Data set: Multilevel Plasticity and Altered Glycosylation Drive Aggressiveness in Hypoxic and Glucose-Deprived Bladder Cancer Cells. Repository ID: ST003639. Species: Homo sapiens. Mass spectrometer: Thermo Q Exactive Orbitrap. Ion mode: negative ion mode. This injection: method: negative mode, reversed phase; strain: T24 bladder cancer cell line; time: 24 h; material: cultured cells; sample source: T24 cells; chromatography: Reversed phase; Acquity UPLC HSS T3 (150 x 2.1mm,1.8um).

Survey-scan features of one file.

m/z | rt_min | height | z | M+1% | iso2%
299.8516 | 1.18 | 7.1e4 | - | - | -
99.0078 | 1.18 | 5.9e4 | - | - | -
206.8397 | 1.21 | 2.9e5 | - | - | -
231.8636 | 1.21 | 2.9e5 | - | - | -
219.8628 | 1.21 | 2.6e5 | - | - | -
197.8359 | 1.21 | 1.9e5 | - | - | -
221.8255 | 1.21 | 1.9e5 | - | - | -
185.8781 | 1.21 | 1.7e5 | - | - | -
205.8499 | 1.21 | 1.2e5 | - | - | -
123.8771 | 1.21 | 1.1e5 | - | - | -
231.8546 | 1.21 | 1.1e5 | - | - | -
158.8923 | 1.21 | 1.0e5 | - | - | -
207.8471 | 1.21 | 9.5e4 | - | - | -
372.6952 | 1.21 | 8.1e4 | - | - | -
186.8651 | 1.23 | 5.1e5 | - | - | -
140.9534 | 1.23 | 4.9e5 | - | - | -
169.9071 | 1.23 | 2.0e5 | - | - | -
216.8990 | 1.23 | 1.6e5 | - | - | -
196.9439 | 1.23 | 1.6e5 | - | - | -
222.8861 | 1.23 | 1.4e5 | - | - | -
312.7397 | 1.23 | 1.3e5 | - | - | -
173.8852 | 1.23 | 1.2e5 | - | - | -
75.0076 | 1.23 | 1.1e5 | - | - | -
233.8605 | 1.23 | 1.0e5 | - | - | -
300.9032 | 1.23 | 8.6e4 | - | - | -
241.8833 | 1.23 | 8.5e4 | - | - | -
184.9343 | 1.23 | 7.1e4 | - | - | -
269.7386 | 1.23 | 5.8e4 | - | - | -
225.8976 | 1.25 | 4.3e5 | - | - | -
241.8926 | 1.25 | 2.5e5 | - | - | -
191.8675 | 1.25 | 2.4e5 | - | - | -
101.0235 | 1.25 | 2.2e5 | - | - | -
314.7367 | 1.25 | 1.8e5 | - | - | -
227.8948 | 1.25 | 1.5e5 | - | - | -
254.8538 | 1.25 | 1.2e5 | - | - | -
205.8297 | 1.25 | 1.1e5 | - | - | -
207.8265 | 1.25 | 1.1e5 | - | - | -
153.9119 | 1.25 | 1.1e5 | - | - | -
208.9413 | 1.25 | 1.0e5 | - | - | -
123.0080 | 1.25 | 7.9e4 | - | - | -
221.9032 | 1.27 | 7.8e4 | - | - | -
208.9834 | 1.29 | 5.9e5 | - | - | -
111.0191 | 1.29 | 5.5e5 | - | - | -
218.9826 | 1.29 | 5.4e5 | - | - | -
540.0556 | 1.29 | 5.2e5 | - | - | -
358.9893 | 1.29 | 5.2e5 | - | - | -
174.0018 | 1.29 | 5.2e5 | - | - | -
251.8638 | 1.29 | 5.1e5 | - | - | -
233.9473 | 1.29 | 4.9e5 | - | - | -
223.9183 | 1.29 | 4.9e5 | - | - | -
304.0798 | 1.29 | 4.9e5 | - | - | -
290.8748 | 1.29 | 4.8e5 | - | - | -
171.8961 | 1.29 | 4.7e5 | - | - | -
148.0431 | 1.29 | 4.7e5 | - | - | -
208.9536 | 1.29 | 4.6e5 | - | - | -
198.9246 | 1.29 | 4.4e5 | - | - | -
380.0012 | 1.29 | 4.2e5 | - | - | -
150.0416 | 1.29 | 3.6e5 | - | - | -
258.8197 | 1.29 | 3.2e5 | - | - | -
166.9692 | 1.29 | 3.1e5 | - | - | -
256.8226 | 1.29 | 3.1e5 | - | - | -
275.0895 | 1.29 | 3.0e5 | - | - | -
273.9014 | 1.29 | 2.9e5 | - | - | -
404.0162 | 1.29 | 2.7e5 | - | - | -
253.8275 | 1.29 | 2.6e5 | - | - | -
192.9897 | 1.29 | 2.6e5 | - | - | -
162.8458 | 1.29 | 2.4e5 | - | - | -
200.9214 | 1.29 | 2.4e5 | - | - | -
149.0030 | 1.29 | 2.2e5 | - | - | -
160.8966 | 1.29 | 2.1e5 | - | - | -
130.0502 | 1.29 | 1.9e5 | - | - | -
292.8719 | 1.29 | 1.9e5 | - | - | -
162.8945 | 1.29 | 1.9e5 | - | - | -
426.0248 | 1.29 | 1.9e5 | - | - | -
611.1460 | 1.29 | 1.7e5 | - | - | -
420.0110 | 1.29 | 1.7e5 | - | - | -
253.8613 | 1.29 | 1.7e5 | - | - | -
155.8673 | 1.29 | 1.7e5 | - | - | -
604.0718 | 1.29 | 1.7e5 | - | - | -
210.9594 | 1.29 | 1.7e5 | - | - | -
225.9155 | 1.29 | 1.5e5 | - | - | -
144.9587 | 1.29 | 1.5e5 | - | - | -
120.8980 | 1.29 | 1.5e5 | - | - | -
226.9815 | 1.29 | 1.3e5 | - | - | -
162.8601 | 1.29 | 1.1e5 | - | - | -
162.8488 | 1.29 | 9.3e4 | - | - | -
224.9273 | 1.29 | 8.8e4 | - | - | -
164.8285 | 1.29 | 6.0e4 | - | - | -
408.9517 | 1.31 | 2.2e5 | - | - | -
261.8139 | 1.31 | 2.2e5 | - | - | -
160.8360 | 1.31 | 2.0e5 | - | - | -
160.7881 | 1.31 | 1.7e5 | - | - | -
162.7840 | 1.31 | 1.5e5 | - | - | -
260.8168 | 1.31 | 1.1e5 | - | - | -
160.8207 | 1.31 | 1.0e5 | - | - | -
162.8171 | 1.31 | 9.2e4 | - | - | -
160.8348 | 1.34 | 1.6e5 | - | - | -
197.8395 | 1.34 | 1.2e5 | - | - | -
303.0844 | 1.36 | 5.1e5 | - | - | -
195.8035 | 1.36 | 1.8e5 | - | - | -
